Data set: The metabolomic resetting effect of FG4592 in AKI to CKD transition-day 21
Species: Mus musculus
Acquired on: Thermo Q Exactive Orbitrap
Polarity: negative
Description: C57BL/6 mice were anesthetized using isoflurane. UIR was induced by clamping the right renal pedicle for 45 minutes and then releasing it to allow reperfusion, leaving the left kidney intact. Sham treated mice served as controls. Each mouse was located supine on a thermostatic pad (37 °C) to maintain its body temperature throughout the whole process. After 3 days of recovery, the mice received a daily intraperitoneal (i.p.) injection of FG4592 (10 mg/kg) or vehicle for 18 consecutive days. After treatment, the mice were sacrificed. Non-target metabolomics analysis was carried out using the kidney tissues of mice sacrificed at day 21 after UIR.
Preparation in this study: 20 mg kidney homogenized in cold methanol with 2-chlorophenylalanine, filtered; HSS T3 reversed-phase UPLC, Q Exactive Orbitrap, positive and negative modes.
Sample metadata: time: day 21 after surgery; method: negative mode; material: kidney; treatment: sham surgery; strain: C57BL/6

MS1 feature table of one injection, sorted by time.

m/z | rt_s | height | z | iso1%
125.034 | 264 | 1.7e5 | - | -
143.914 | 264 | 2.9e5 | - | -
117.018 | 264 | 2.6e5 | - | -
118.050 | 264 | 1.9e5 | - | -
139.032 | 264 | 8.9e4 | - | -
262.130 | 264 | 1.1e5 | - | -
90.026 | 264 | 1.0e5 | - | -
202.108 | 264 | 3.1e4 | - | -
87.007 | 265 | 3.9e5 | - | -
124.039 | 265 | 2.8e5 | - | -
117.927 | 265 | 1.0e5 | - | -
116.927 | 265 | 8.8e5 | - | -
130.982 | 265 | 6.3e5 | - | -
134.893 | 265 | 6.3e5 | - | -
137.023 | 265 | 2.4e5 | - | -
151.025 | 265 | 2.1e5 | - | -
129.018 | 265 | 1.6e5 | 1 | 8
112.984 | 265 | 4.3e5 | - | -
118.050 | 265 | 2.2e5 | - | -
131.034 | 265 | 2.2e5 | - | -
144.065 | 265 | 1.8e5 | - | -
104.034 | 265 | 1.7e5 | - | -
116.927 | 266 | 8.6e5 | - | -
115.039 | 266 | 1.2e5 | - | -
145.097 | 268 | 1.5e5 | - | -
279.996 | 268 | 5.6e4 | - | -
145.049 | 270 | 1.5e5 | - | -
130.086 | 271 | 9.0e5 | - | -
134.046 | 271 | 4.3e5 | - | -
82.953 | 271 | 1.4e5 | - | -
118.050 | 271 | 1.9e5 | 1 | 6
134.893 | 272 | 4.9e5 | - | -
130.086 | 273 | 8.9e5 | - | -
116.927 | 273 | 7.8e5 | - | -
134.046 | 273 | 4.1e5 | - | -
117.927 | 273 | 1.0e5 | - | -
143.914 | 273 | 2.8e5 | - | -
137.023 | 273 | 2.4e5 | - | -
125.034 | 273 | 1.7e5 | - | -
144.065 | 274 | 1.6e5 | - | -
117.018 | 274 | 2.3e5 | - | -
130.050 | 274 | 1.8e5 | - | -
112.984 | 275 | 3.7e5 | 1 | 4
116.070 | 275 | 3.8e5 | - | -
218.049 | 275 | 3.8e4 | - | -
130.086 | 277 | 8.8e5 | - | -
112.984 | 277 | 3.8e5 | - | -
117.018 | 277 | 2.4e5 | - | -
134.893 | 277 | 5.8e5 | - | -
160.975 | 277 | 3.7e5 | - | -
125.034 | 277 | 1.7e5 | 1 | 9
117.927 | 277 | 8.5e4 | - | -
82.953 | 278 | 1.4e5 | - | -
116.070 | 279 | 3.3e5 | - | -
125.034 | 279 | 1.7e5 | 1 | 9
134.046 | 281 | 4.2e5 | - | -
144.065 | 281 | 1.8e5 | - | -
145.097 | 281 | 1.5e5 | 1 | 11
118.050 | 282 | 2.1e5 | - | -
125.034 | 283 | 1.8e5 | - | -
130.086 | 283 | 9.2e5 | - | -
116.070 | 283 | 3.8e5 | - | -
130.050 | 283 | 1.9e5 | - | -
145.049 | 283 | 1.4e5 | - | -
116.927 | 284 | 7.8e5 | - | -
134.046 | 284 | 4.8e5 | - | -
160.975 | 284 | 3.8e5 | - | -
143.914 | 284 | 3.2e5 | - | -
117.018 | 284 | 2.5e5 | - | -
129.018 | 284 | 1.6e5 | - | -
104.034 | 284 | 1.4e5 | - | -
144.065 | 284 | 1.7e5 | - | -
119.035 | 284 | 5.5e4 | - | -
117.927 | 285 | 1.1e5 | - | -
112.984 | 286 | 4.3e5 | - | -
134.893 | 286 | 5.8e5 | - | -
159.981 | 286 | 6.5e4 | - | -
129.018 | 287 | 1.4e5 | - | -
134.046 | 287 | 4.5e5 | - | -
117.018 | 288 | 2.3e5 | - | -
104.034 | 288 | 1.4e5 | - | -
130.050 | 290 | 1.9e5 | - | -
82.953 | 290 | 1.6e5 | - | -
144.065 | 290 | 1.7e5 | - | -
273.073 | 290 | 9.9e4 | 1 | 13
227.067 | 290 | 1.1e5 | - | -
311.029 | 290 | 4.1e4 | - | -
134.893 | 291 | 5.5e5 | - | -
369.099 | 291 | 6.0e5 | 1 | 13
112.984 | 291 | 4.0e5 | - | -
117.018 | 291 | 2.4e5 | - | -
263.044 | 291 | 6.8e4 | - | -
130.086 | 292 | 8.8e5 | - | -
130.982 | 292 | 4.5e5 | - | -
90.026 | 292 | 1.2e5 | - | -
160.975 | 292 | 3.1e5 | - | -
153.048 | 292 | 4.3e4 | - | -
116.927 | 292 | 6.9e5 | - | -
134.046 | 293 | 4.9e5 | - | -
129.018 | 293 | 1.4e5 | - | -
137.023 | 293 | 2.3e5 | - | -
118.050 | 293 | 1.8e5 | 1 | 6
87.007 | 293 | 4.5e5 | - | -
116.034 | 293 | 2.3e5 | - | -
116.927 | 294 | 7.2e5 | - | -
255.881 | 294 | 3.4e4 | - | -
134.893 | 294 | 6.0e5 | - | -
130.982 | 294 | 4.7e5 | - | -
137.023 | 294 | 2.5e5 | - | -
143.914 | 295 | 3.5e5 | - | -
117.018 | 295 | 2.2e5 | - | -
130.050 | 295 | 1.9e5 | - | -
169.061 | 296 | 5.1e4 | - | -
203.049 | 297 | 1.4e5 | - | -
158.081 | 297 | 4.0e5 | - | -
131.034 | 297 | 1.8e5 | - | -
251.079 | 297 | 1.7e5 | 1 | 15
137.023 | 299 | 2.4e5 | - | -
130.982 | 299 | 4.4e5 | - | -
325.108 | 299 | 4.9e4 | - | -
365.136 | 299 | 3.4e4 | - | -
117.018 | 299 | 2.3e5 | 1 | 7
118.050 | 299 | 1.8e5 | - | -
116.070 | 300 | 4.0e5 | - | -
188.092 | 300 | 1.1e5 | - | -
144.915 | 300 | 4.5e4 | - | -
269.067 | 300 | 4.1e4 | - | -
190.054 | 301 | 8.2e4 | - | -
116.927 | 301 | 6.7e5 | - | -
101.023 | 302 | 8.4e5 | - | -
134.893 | 302 | 6.1e5 | - | -
130.982 | 302 | 4.4e5 | - | -
131.034 | 302 | 1.8e5 | - | -
237.092 | 302 | 3.2e4 | - | -
112.984 | 302 | 4.2e5 | - | -
137.023 | 303 | 2.5e5 | - | -
129.018 | 303 | 1.8e5 | - | -
99.924 | 303 | 3.8e4 | - | -
215.032 | 303 | 3.1e4 | - | -
208.934 | 304 | 4.4e4 | - | -
195.913 | 304 | 3.1e4 | - | -
130.050 | 304 | 2.0e5 | - | -
273.891 | 304 | 1.2e5 | - | -
233.972 | 304 | 8.5e4 | - | -
218.008 | 304 | 7.4e4 | - | -
170.023 | 305 | 9.3e4 | - | -
349.997 | 305 | 6.2e4 | - | -
197.042 | 305 | 6.2e4 | - | -
366.999 | 305 | 7.2e4 | - | -
346.056 | 305 | 5.8e4 | - | -
393.986 | 305 | 3.5e4 | - | -
330.070 | 306 | 6.8e5 | 1 | 12
87.007 | 306 | 4.6e5 | - | -
117.018 | 306 | 2.5e5 | - | -
603.130 | 306 | 8.1e4 | - | -
557.137 | 306 | 6.5e4 | - | -
175.024 | 306 | 3.2e4 | - | -
303.051 | 307 | 6.0e5 | 1 | 11
156.065 | 307 | 5.7e5 | 1 | 9
165.039 | 307 | 4.7e5 | 1 | 5
351.035 | 307 | 3.9e5 | 1 | 14
116.070 | 307 | 3.8e5 | - | -
268.071 | 307 | 3.4e5 | - | -
381.055 | 307 | 2.6e5 | 1 | 20
335.061 | 307 | 1.8e5 | - | -
397.032 | 307 | 1.1e5 | - | -
385.010 | 307 | 6.4e4 | - | -
415.005 | 307 | 5.3e4 | - | -
571.132 | 307 | 5.0e4 | - | -
619.109 | 307 | 3.9e4 | - | -
220.918 | 308 | 5.5e5 | 1 | 6
162.893 | 308 | 4.4e5 | - | -
160.896 | 308 | 4.3e5 | - | -
266.090 | 308 | 1.4e5 | - | -
428.978 | 308 | 1.0e5 | - | -
430.975 | 308 | 8.4e4 | - | -
297.119 | 308 | 8.1e4 | - | -
101.023 | 309 | 8.5e5 | - | -
118.050 | 309 | 1.8e5 | - | -
224.912 | 309 | 1.8e5 | - | -
148.042 | 309 | 1.2e5 | - | -
252.088 | 309 | 5.9e4 | - | -
316.532 | 309 | 3.1e4 | - | -
117.018 | 310 | 2.4e5 | - | -
293.115 | 310 | 6.0e4 | - | -
550.166 | 310 | 3.2e4 | - | -
383.115 | 310 | 4.2e5 | 1 | 16
130.982 | 310 | 3.9e5 | - | -
160.975 | 310 | 2.8e5 | - | -
129.018 | 310 | 1.6e5 | - | -
164.890 | 311 | 3.5e5 | - | -
131.034 | 311 | 1.9e5 | - | -
118.050 | 311 | 1.9e5 | - | -
188.002 | 311 | 7.1e4 | - | -
286.189 | 311 | 4.3e4 | - | -
125.034 | 312 | 2.8e5 | 1 | 7
328.090 | 312 | 1.4e5 | - | -
150.041 | 312 | 1.2e5 | - | -
283.082 | 312 | 1.2e5 | - | -
396.065 | 312 | 1.2e5 | 1 | 33
601.154 | 312 | 1.1e5 | 1 | 29
565.177 | 312 | 1.0e5 | - | -
318.061 | 312 | 1.0e5 | - | -
345.080 | 312 | 8.2e4 | - | -
366.046 | 312 | 7.4e4 | - | -
350.072 | 312 | 7.3e4 | - | -
611.183 | 312 | 5.7e4 | - | -
443.989 | 312 | 5.2e4 | - | -
445.986 | 312 | 5.1e4 | - | -
412.043 | 312 | 4.9e4 | - | -
257.078 | 312 | 2.3e5 | 1 | 13
418.983 | 312 | 5.0e4 | - | -
320.074 | 312 | 3.1e4 | - | -
293.055 | 312 | 4.4e4 | - | -
341.040 | 312 | 3.9e4 | - | -
164.890 | 313 | 5.4e5 | - | -
420.980 | 313 | 4.2e4 | - | -
146.960 | 313 | 1.4e5 | - | -
365.136 | 314 | 1.1e5 | 1 | 15
130.982 | 314 | 3.7e5 | - | -
137.023 | 314 | 2.4e5 | - | -
403.556 | 314 | 3.6e4 | - | -
101.023 | 315 | 9.0e5 | - | -
134.046 | 315 | 5.2e5 | - | -
87.007 | 315 | 4.3e5 | - | -
124.039 | 315 | 3.0e5 | - | -
116.034 | 315 | 2.2e5 | - | -
144.065 | 315 | 1.8e5 | - | -
344.077 | 316 | 3.4e4 | - | -
409.085 | 316 | 3.1e4 | - | -
118.050 | 316 | 1.8e5 | - | -
164.057 | 316 | 1.1e5 | - | -
164.890 | 317 | 6.9e5 | 1 | 3
122.897 | 317 | 1.1e5 | - | -
237.092 | 317 | 4.0e4 | - | -
336.860 | 317 | 6.1e4 | - | -
360.072 | 318 | 2.2e5 | 1 | 9
326.796 | 318 | 5.7e4 | - | -
163.896 | 318 | 5.4e4 | - | -
276.110 | 318 | 8.2e4 | - | -
116.070 | 319 | 4.3e5 | - | -
324.799 | 319 | 6.0e4 | - | -
367.030 | 319 | 4.7e4 | - | -
120.900 | 319 | 9.1e5 | - | -
164.890 | 319 | 7.0e5 | - | -
444.973 | 319 | 1.3e5 | - | -
226.891 | 319 | 1.3e5 | - | -
251.079 | 320 | 4.9e5 | 1 | 11
222.897 | 320 | 4.0e5 | 1 | 4
446.970 | 320 | 1.2e5 | - | -
260.822 | 320 | 6.7e4 | - | -
262.819 | 320 | 6.7e4 | - | -
154.946 | 320 | 6.3e4 | - | -
448.967 | 320 | 4.4e4 | - | -
134.046 | 320 | 5.6e5 | - | -
118.050 | 320 | 2.0e5 | - | -
334.863 | 320 | 5.4e4 | - | -
335.066 | 320 | 4.2e4 | - | -
172.957 | 321 | 3.1e5 | - | -
148.948 | 321 | 3.1e4 | - | -
188.092 | 322 | 3.0e5 | 1 | 10
173.957 | 322 | 3.6e4 | - | -
131.034 | 322 | 2.1e5 | - | -
403.556 | 322 | 3.8e4 | - | -
266.090 | 323 | 2.1e5 | 1 | 9
383.115 | 324 | 4.7e5 | 1 | 14
357.090 | 324 | 1.8e5 | 1 | 16
429.088 | 324 | 4.7e4 | - | -
420.979 | 324 | 3.1e4 | - | -
101.023 | 324 | 9.2e5 | - | -
87.007 | 324 | 4.7e5 | - | -
91.002 | 324 | 1.6e5 | - | -
303.084 | 324 | 9.8e4 | - | -
343.037 | 324 | 3.4e4 | - | -
293.055 | 325 | 4.4e5 | 1 | 9
257.078 | 325 | 3.3e5 | 1 | 11
129.018 | 325 | 1.6e5 | - | -
320.074 | 325 | 1.4e5 | - | -
341.040 | 325 | 1.0e5 | - | -
161.081 | 325 | 5.6e4 | - | -
422.158 | 325 | 3.5e4 | - | -
116.927 | 325 | 5.0e5 | - | -
252.088 | 325 | 2.4e5 | - | -
164.061 | 325 | 4.9e4 | - | -
253.032 | 325 | 4.1e4 | - | -
164.063 | 326 | 1.3e5 | - | -
193.061 | 326 | 1.1e5 | - | -
346.040 | 326 | 3.8e4 | - | -
196.061 | 326 | 3.4e4 | - | -
117.054 | 327 | 7.6e4 | - | -
263.997 | 327 | 7.4e4 | - | -
337.070 | 328 | 6.2e5 | 1 | 15
116.927 | 328 | 5.4e5 | - | -
278.052 | 328 | 4.2e5 | 1 | 17
115.919 | 328 | 3.6e5 | - | -
364.089 | 328 | 2.1e5 | - | -
208.934 | 328 | 1.8e5 | - | -
294.030 | 328 | 1.7e5 | - | -
397.126 | 328 | 1.1e5 | 1 | 31
210.931 | 328 | 6.6e4 | - | -
175.024 | 328 | 6.2e4 | - | -
210.077 | 328 | 5.4e4 | - | -
466.172 | 328 | 4.5e4 | - | -
153.867 | 328 | 3.5e4 | - | -
341.085 | 328 | 3.3e4 | - | -
235.953 | 328 | 3.3e4 | - | -
132.922 | 328 | 3.2e4 | - | -
134.893 | 328 | 6.3e5 | - | -
147.044 | 328 | 5.6e5 | 1 | 9
134.046 | 328 | 5.4e5 | - | -
129.054 | 328 | 5.3e5 | - | -
116.070 | 328 | 4.5e5 | - | -
87.007 | 328 | 4.3e5 | - | -
246.994 | 328 | 1.6e5 | - | -
232.059 | 328 | 1.5e5 | 1 | 13
215.032 | 328 | 9.9e4 | - | -
308.099 | 328 | 6.9e4 | - | -
165.068 | 328 | 6.8e4 | - | -
431.076 | 328 | 5.2e4 | - | -
199.097 | 328 | 5.1e4 | - | -
166.043 | 328 | 4.1e4 | - | -
338.037 | 328 | 3.9e4 | - | -
175.060 | 328 | 3.3e4 | - | -
151.025 | 329 | 2.3e5 | - | -
274.094 | 329 | 1.4e5 | 1 | 16
200.092 | 329 | 1.2e5 | - | -
191.082 | 329 | 7.2e4 | - | -
312.003 | 329 | 7.0e4 | - | -
284.126 | 329 | 4.5e4 | - | -
232.119 | 329 | 3.5e4 | - | -
290.984 | 329 | 3.3e4 | - | -
100.932 | 329 | 3.3e4 | - | -
174.022 | 329 | 3.2e4 | - | -
137.023 | 329 | 2.8e5 | - | -
145.049 | 329 | 1.6e5 | - | -
421.210 | 329 | 4.2e4 | - | -
284.066 | 330 | 3.5e4 | - | -
349.151 | 330 | 3.3e4 | - | -
367.030 | 330 | 7.7e4 | - | -
416.585 | 330 | 4.7e4 | - | -
365.092 | 331 | 3.3e4 | - | -
323.074 | 331 | 3.1e4 | - | -
347.099 | 331 | 5.1e5 | 1 | 14
300.182 | 331 | 1.1e5 | - | -
301.093 | 331 | 7.4e4 | - | -
385.055 | 332 | 7.3e4 | - | -
158.081 | 332 | 8.1e5 | 1 | 10
263.098 | 332 | 1.9e5 | - | -
176.057 | 333 | 5.3e4 | - | -
505.109 | 333 | 3.6e4 | - | -
232.028 | 333 | 6.4e4 | - | -
101.023 | 333 | 8.7e5 | - | -
87.007 | 333 | 4.6e5 | - | -
213.879 | 333 | 6.5e4 | - | -
264.001 | 333 | 4.8e4 | - | -
263.023 | 333 | 4.7e4 | - | -
274.891 | 333 | 3.2e4 | - | -
112.984 | 334 | 4.8e5 | - | -
281.108 | 334 | 6.7e4 | - | -
196.902 | 334 | 3.1e4 | - | -
202.054 | 334 | 3.8e4 | - | -
209.045 | 334 | 3.8e4 | - | -
188.002 | 335 | 3.5e4 | - | -
199.006 | 335 | 3.5e4 | - | -
568.608 | 335 | 3.1e4 | 2 | 50
137.023 | 335 | 2.7e5 | - | -
588.611 | 335 | 4.3e4 | 2 | 60
195.913 | 335 | 3.5e4 | - | -
573.114 | 335 | 4.2e4 | 2 | 42
221.093 | 335 | 3.3e4 | - | -
341.085 | 335 | 3.2e4 | - | -
177.902 | 336 | 5.9e4 | - | -
143.914 | 336 | 4.0e5 | - | -
130.982 | 337 | 3.0e5 | - | -
288.937 | 337 | 5.6e4 | - | -
421.091 | 337 | 4.7e4 | 2 | 46
302.118 | 337 | 9.6e4 | 1 | 16
233.012 | 337 | 7.5e4 | - | -
436.588 | 337 | 5.4e4 | 2 | 47
204.030 | 338 | 9.6e4 | - | -
416.585 | 338 | 3.5e4 | - | -
222.077 | 339 | 3.6e4 | - | -
255.881 | 339 | 4.5e4 | - | -
130.982 | 339 | 2.9e5 | - | -
244.028 | 339 | 2.0e5 | 1 | 10
272.884 | 339 | 6.5e4 | 1 | 29
256.919 | 339 | 4.4e4 | - | -
272.959 | 339 | 4.4e4 | - | -
134.894 | 340 | 4.3e5 | - | -
273.891 | 340 | 1.2e5 | - | -
436.173 | 340 | 6.8e4 | - | -
210.026 | 341 | 4.8e4 | - | -
134.046 | 341 | 4.3e5 | - | -
143.914 | 341 | 4.0e5 | - | -
195.905 | 341 | 1.2e5 | - | -
192.911 | 341 | 4.6e4 | - | -
281.089 | 341 | 3.2e4 | - | -
134.864 | 341 | 5.0e4 | - | -
235.072 | 342 | 4.7e4 | - | -
411.128 | 343 | 6.5e4 | - | -
